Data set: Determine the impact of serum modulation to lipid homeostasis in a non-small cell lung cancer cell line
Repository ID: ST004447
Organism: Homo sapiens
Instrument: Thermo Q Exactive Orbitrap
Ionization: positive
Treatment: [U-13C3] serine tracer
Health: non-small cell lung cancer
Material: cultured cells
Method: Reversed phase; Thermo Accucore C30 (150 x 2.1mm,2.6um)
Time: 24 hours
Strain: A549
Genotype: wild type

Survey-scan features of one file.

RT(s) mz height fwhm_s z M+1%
147 358.258 1.2e5 35 - -
147 228.196 1.2e5 32 - -
147 442.192 8.7e4 9 - -
148 439.173 2.6e5 30 - -
148 311.185 2.5e5 25 - -
148 344.243 2.2e5 37 - -
148 269.174 1.8e5 34 - -
148 343.151 1.5e5 25 - -
148 518.332 1.5e5 51 - -
148 439.209 1.4e5 33 - -
148 351.215 1.3e5 25 - -
148 395.183 1.2e5 23 - -
148 281.138 1.1e5 5 - -
148 225.148 1.1e5 20 - -
148 513.246 1.0e5 23 - -
149 404.264 5.1e5 46 1 19
149 334.222 3.9e5 37 - -
149 513.210 1.7e5 40 - -
149 443.204 1.4e5 28 - -
149 425.251 1.3e5 32 - -
149 309.206 1.2e5 46 - -
149 469.220 1.1e5 23 - -
149 522.327 9.9e4 32 - -
149 315.159 8.1e4 25 - -
149 374.253 3.2e5 42 - -
149 499.288 9.5e4 17 - -
150 492.280 4.2e5 51 - -
150 342.227 1.7e5 37 - -
150 274.201 1.1e5 25 - -
150 456.295 9.4e4 31 - -
150 464.285 3.0e5 44 - -
150 455.204 2.7e5 31 - -
150 325.201 2.7e5 44 - -
150 392.264 2.0e5 42 - -
150 444.295 1.7e5 48 - -
150 400.269 1.6e5 50 - -
150 369.226 1.5e5 49 - -
150 481.220 1.2e5 28 - -
150 339.216 1.2e5 57 - -
150 357.167 9.9e4 13 - -
150 555.257 8.5e4 24 - -
150 297.206 8.3e4 31 - -
151 362.253 2.3e5 44 - -
151 550.322 2.0e5 47 - -
151 500.321 9.5e4 36 - -
152 353.172 8.7e4 15 - -
152 321.210 8.6e4 7 - -
152 560.344 8.4e4 36 - -
152 318.227 2.3e5 40 - -
152 473.178 1.8e5 33 - -
152 253.180 1.3e5 32 - -
152 391.252 1.2e5 27 - -
153 418.280 2.9e5 48 - -
153 386.253 2.6e5 41 - -
153 520.311 1.9e5 59 - -
153 497.215 1.9e5 35 - -
153 406.280 1.7e5 41 - -
153 295.190 1.5e5 42 - -
153 548.343 1.2e5 42 - -
153 380.264 8.2e4 23 - -
153 364.233 5.1e5 41 - -
153 348.238 3.0e5 42 - -
153 504.316 1.9e5 56 - -
153 532.311 1.8e5 48 - -
153 516.316 1.6e5 50 - -
153 377.262 1.5e5 26 - -
153 237.185 1.0e5 32 - -
153 483.235 8.6e4 16 - -
154 492.316 1.5e5 44 - -
156 448.290 2.9e5 48 - -
156 488.321 1.2e5 43 - -
156 506.332 8.5e4 31 - -
157 275.277 3.4e5 34 - -
157 393.286 3.3e5 34 - -
157 388.269 2.8e5 43 - -
157 430.280 2.3e5 49 - -
157 422.274 1.9e5 44 - -
157 332.243 1.8e5 43 - -
157 407.247 1.3e5 33 - -
157 390.285 9.0e4 45 - -
157 255.195 8.8e4 28 - -
158 462.306 1.7e5 58 - -
158 402.285 1.5e5 51 - -
158 476.322 9.1e4 48 - -
158 432.295 1.7e5 51 - -
159 458.311 1.1e5 42 - -
159 436.290 1.1e5 40 - -
159 376.268 1.1e5 51 - -
159 316.248 8.6e4 40 - -
160 530.332 1.1e5 35 - -
161 414.285 1.0e5 40 - -
161 372.274 9.6e4 41 - -
161 446.311 1.2e5 56 - -
162 311.221 8.7e4 41 - -
163 286.293 9.8e4 32 - -
163 420.295 8.7e4 33 - -
164 416.300 9.3e4 49 - -
164 386.290 8.7e4 37 - -
164 346.258 1.2e5 43 - -
166 285.290 5.9e5 37 - -
